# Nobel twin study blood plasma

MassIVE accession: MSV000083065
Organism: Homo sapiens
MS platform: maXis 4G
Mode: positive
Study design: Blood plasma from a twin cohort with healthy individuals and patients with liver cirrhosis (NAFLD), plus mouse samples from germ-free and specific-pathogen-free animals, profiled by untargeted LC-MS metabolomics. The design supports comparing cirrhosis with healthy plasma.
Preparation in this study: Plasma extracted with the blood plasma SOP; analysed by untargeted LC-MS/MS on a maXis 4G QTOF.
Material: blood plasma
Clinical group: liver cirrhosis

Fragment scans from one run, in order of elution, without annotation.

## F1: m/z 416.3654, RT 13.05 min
416.3652 100
151.0746 75
191.1036 18
150.0645 13
123.0787 9
165.0956 7
152.0798 6
175.1477 4
177.0890 4
162.0668 4

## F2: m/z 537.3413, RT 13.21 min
537.3422 100
489.8053 16
281.2975 10
534.4674 7
282.2765 6
408.7726 5
260.1227 5
426.8103 5
287.1538 5
517.4842 5

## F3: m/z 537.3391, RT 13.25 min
537.3401 100
489.8033 14
282.2765 9
303.1379 4
356.3348 4
444.3770 4
490.8105 4
343.1367 3
266.7972 3
205.1060 3

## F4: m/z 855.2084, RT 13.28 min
855.2069 100
184.0742 28
355.0710 24
146.9814 17
371.0983 17
356.0750 16
281.0498 12
299.0639 12
305.9815 12
852.4977 10

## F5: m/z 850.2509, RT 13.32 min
184.0741 100
371.1053 83
355.0688 59
285.0082 55
299.0585 45
445.1245 42
808.0034 36
281.0538 31
359.0258 29
357.0671 28

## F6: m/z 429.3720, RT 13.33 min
429.3742 100
165.0911 79
163.1127 15
166.0936 15
233.1478 13
191.1049 12
151.0759 11
177.0912 9
427.2184 7
205.1230 7

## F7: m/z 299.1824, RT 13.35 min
299.1823 100
253.1690 11
162.9109 9
163.1045 8
103.0635 8
253.8761 8
107.0822 8
276.9691 8
108.0756 7
282.1863 6

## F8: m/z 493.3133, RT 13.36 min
493.3130 100
489.8034 12
491.2758 9
414.2371 8
141.0505 8
381.1033 6
155.0642 6
425.0606 6
111.1153 6
419.8058 6

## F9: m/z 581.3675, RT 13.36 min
581.3620 100
545.4975 10
563.5128 10
331.1711 9
371.3745 9
110.1007 7
155.1817 7
492.7723 7
324.3047 7
83.0820 6

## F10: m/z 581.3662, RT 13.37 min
581.3652 100
147.1149 10
563.4863 6
545.5245 6
149.1382 5
235.2168 5
522.2744 5
190.9046 5
184.0749 4
415.2426 4

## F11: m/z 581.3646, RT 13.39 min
581.3693 100
578.6654 11
578.4838 10
452.3521 9
235.2455 7
579.6566 6
398.7501 6
579.3449 6
127.0011 6
297.1103 5

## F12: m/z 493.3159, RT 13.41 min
493.3114 100
437.2029 9
336.7882 8
491.3048 7
217.1370 6
327.1853 6
285.8162 6
489.8104 6
443.1995 6
455.3599 5
